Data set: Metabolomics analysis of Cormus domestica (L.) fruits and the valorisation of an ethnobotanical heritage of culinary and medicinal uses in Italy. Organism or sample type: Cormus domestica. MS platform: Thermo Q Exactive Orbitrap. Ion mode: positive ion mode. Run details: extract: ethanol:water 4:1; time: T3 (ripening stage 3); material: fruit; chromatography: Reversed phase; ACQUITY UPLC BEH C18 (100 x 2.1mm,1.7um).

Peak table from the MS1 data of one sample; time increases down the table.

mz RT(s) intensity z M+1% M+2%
118.9424 23 1.1e6 - - -
125.0387 23 3.8e6 - - -
111.0231 23 3.6e6 - - -
139.0179 23 1.7e6 - - -
153.0333 23 1.1e6 - - -
93.0125 23 9.2e5 - - -
160.9596 24 1.7e6 - - -
175.0448 24 1.6e6 - - -
174.9911 24 1.4e6 - - -
174.0609 24 1.0e6 - - -
181.0016 24 8.3e6 - - -
249.0452 24 7.2e6 1 12 -
165.0605 24 7.2e6 1 12 13
265.0228 24 5.3e6 1 9 -
152.0456 24 4.4e6 1 18 -
241.9992 24 3.7e6 1 20 25
124.9735 24 3.6e6 - - -
144.9805 24 3.5e6 - - -
129.0030 24 2.3e6 - - -
167.0127 24 1.7e6 - - -
174.0245 24 1.7e6 - - -
177.0241 24 1.2e6 - - -
220.9430 24 1.1e6 - - -
362.9566 24 1.1e6 - - -
288.9558 24 1.0e6 - - -
183.9628 24 1.0e6 - - -
213.0241 24 9.9e5 - - -
267.0384 24 9.8e5 - - -
218.9479 24 8.3e6 - - -
106.9630 24 8.3e6 - - -
146.0296 24 7.9e6 1 16 16
161.0292 24 7.3e6 1 13 15
246.9435 24 7.0e6 - - -
156.0139 24 6.5e6 1 10 -
111.0093 24 6.4e6 - - -
171.9914 24 6.2e6 - - -
217.9507 24 6.2e6 1 13 -
88.9524 24 6.0e6 - - -
248.0152 24 4.9e6 - - -
160.0452 24 4.8e6 - - -
231.9663 24 4.4e6 1 19 -
114.0398 24 4.2e6 - - -
100.0242 24 4.1e6 - - -
249.0121 24 4.1e6 - - -
166.0248 24 4.1e6 - - -
138.9890 24 3.9e6 - - -
176.9704 24 3.9e6 - - -
182.9619 24 3.8e6 - - -
262.9922 24 3.7e6 - - -
346.9082 24 3.3e6 - - -
239.9662 24 3.3e6 1 21 -
158.9629 24 2.9e6 - - -
73.0133 24 2.7e6 - - -
328.8974 24 2.5e6 - - -
109.0344 24 2.4e6 - - -
286.9583 24 2.4e6 - - -
70.9794 24 2.3e6 - - -
344.9460 24 2.1e6 - - -
264.9542 24 2.1e6 - - -
258.9277 24 2.1e6 - - -
442.8775 24 2.0e6 1 43 -
256.0149 24 1.9e6 - - -
182.9022 24 1.8e6 - - -
256.8944 24 1.7e6 - - -
458.8551 24 1.7e6 - - -
254.9323 24 1.7e6 - - -
129.9789 24 1.6e6 - - -
348.9411 24 1.5e6 - - -
257.9769 24 1.5e6 - - -
70.9804 24 1.3e6 - - -
240.9167 24 1.2e6 - - -
274.9399 24 1.2e6 - - -
302.9357 24 1.2e6 - - -
162.0072 24 1.1e6 - - -
118.0347 24 1.1e6 - - -
184.9596 24 1.1e6 - - -
222.9784 24 1.1e6 - - -
160.9928 24 1.1e6 - - -
90.5257 24 1.1e6 - - -
132.0140 24 1.0e6 - - -
110.9599 24 1.0e6 - - -
331.9316 24 1.0e6 - - -
194.9810 24 9.9e5 - - -
426.8998 24 9.8e5 - - -
89.1071 24 9.8e5 - - -
255.9439 24 9.1e5 - - -
198.9395 25 8.6e6 1 13 15
179.0397 25 6.5e6 1 17 24
138.9912 25 5.9e6 - - -
250.9384 25 3.5e6 - - -
152.0093 25 3.2e6 - - -
177.0067 25 3.1e6 - - -
191.0224 25 2.8e6 - - -
330.9306 25 2.5e6 - - -
142.9492 25 2.1e6 - - -
152.9684 25 2.0e6 - - -
82.0136 25 2.0e6 - - -
272.9430 25 1.9e6 - - -
159.0499 25 1.8e6 - - -
344.8751 25 1.7e6 - - -
360.9239 25 1.7e6 - - -
195.0173 25 1.6e6 - - -
256.9294 25 1.5e6 - - -
398.9052 25 1.5e6 - - -
87.9958 25 1.4e6 - - -
223.9886 25 1.3e6 - - -
312.9198 25 1.2e6 - - -
362.8856 25 1.1e6 - - -
174.9753 25 1.1e6 - - -
126.9365 25 1.1e6 - - -
258.8913 25 1.1e6 - - -
181.9787 25 9.5e5 - - -
287.9591 25 9.1e5 - - -
86.0255 25 9.1e5 - - -
130.0861 25 2.7e6 - - -
199.1075 25 2.3e6 - - -
156.0418 25 5.0e6 - - -
145.0259 25 1.4e6 - - -
234.1809 25 1.2e6 - - -
156.0765 25 1.0e6 - - -
252.8821 26 8.6e6 - - -
168.9207 26 2.1e6 - - -
304.8919 26 1.7e6 - - -
254.8802 26 1.2e6 - - -
388.8532 26 1.1e6 - - -
404.8273 26 6.5e6 - - -
488.7887 26 6.2e6 - - -
420.8047 26 4.3e6 - - -
504.7659 26 3.5e6 - - -
406.8249 26 2.4e6 - - -
656.7116 26 1.7e6 - - -
588.7270 26 1.5e6 - - -
574.7481 26 1.5e6 - - -
472.8146 26 1.4e6 - - -
740.6735 26 9.9e5 - - -
658.7094 26 8.9e5 - - -
442.7955 26 8.7e6 - - -
358.8342 26 7.8e6 - - -
294.8430 26 7.4e6 - - -
190.9116 26 7.0e6 - - -
528.7548 26 3.7e6 - - -
444.7935 26 3.0e6 - - -
320.2347 26 2.9e6 - - -
251.0304 26 2.7e6 - - -
213.0744 26 2.2e6 - - -
360.8321 26 2.2e6 - - -
112.8955 26 1.7e6 - - -
106.9503 26 1.4e6 - - -
84.9111 26 1.0e6 - - -
192.9098 26 9.9e5 - - -
258.8990 26 9.6e5 - - -
510.7830 26 9.4e5 - - -
626.6919 26 8.5e6 - - -
546.7269 26 4.7e6 - - -
628.6902 26 4.7e6 - - -
710.6533 26 4.1e6 - - -
610.7181 26 3.3e6 - - -
462.7653 26 3.1e6 - - -
712.6516 26 2.7e6 - - -
210.8818 26 2.1e6 - - -
794.6146 26 2.0e6 - - -
126.9205 26 1.8e6 - - -
694.6794 26 1.8e6 - - -
218.0422 26 1.8e6 - - -
796.6128 26 1.8e6 - - -
612.7163 26 1.6e6 - - -
880.5735 26 1.6e6 - - -
378.8039 26 1.3e6 - - -
778.6400 26 1.1e6 - - -
696.6775 26 9.9e5 - - -
181.9613 27 6.5e6 - - -
160.0368 27 1.6e6 - - -
106.0494 27 6.4e6 - - -
134.0442 27 6.2e6 - - -
166.9504 27 3.9e6 - - -
176.8937 27 3.3e6 - - -
209.9560 27 3.1e6 - - -
208.9720 27 2.1e6 - - -
111.0433 27 9.4e5 - - -
309.0579 27 8.3e6 - - -
387.1469 27 6.2e6 - - -
109.0279 27 6.2e6 - - -
296.0657 27 5.3e6 - - -
395.0579 27 4.5e6 - - -
397.0740 27 4.5e6 - - -
217.0108 27 4.2e6 - - -
223.0284 27 3.1e6 - - -
399.0893 27 3.1e6 - - -
159.0051 27 2.9e6 - - -
194.1385 27 1.4e6 - - -
247.0210 27 1.2e6 - - -
233.0782 27 1.0e6 - - -
122.0809 28 7.5e6 - - -
90.0548 28 7.3e6 - - -
175.1186 28 4.9e6 - - -
235.0208 28 3.0e6 - - -
288.1287 28 2.4e6 - - -
286.1130 28 2.1e6 - - -
203.0315 28 2.0e6 - - -
191.0312 28 1.6e6 - - -
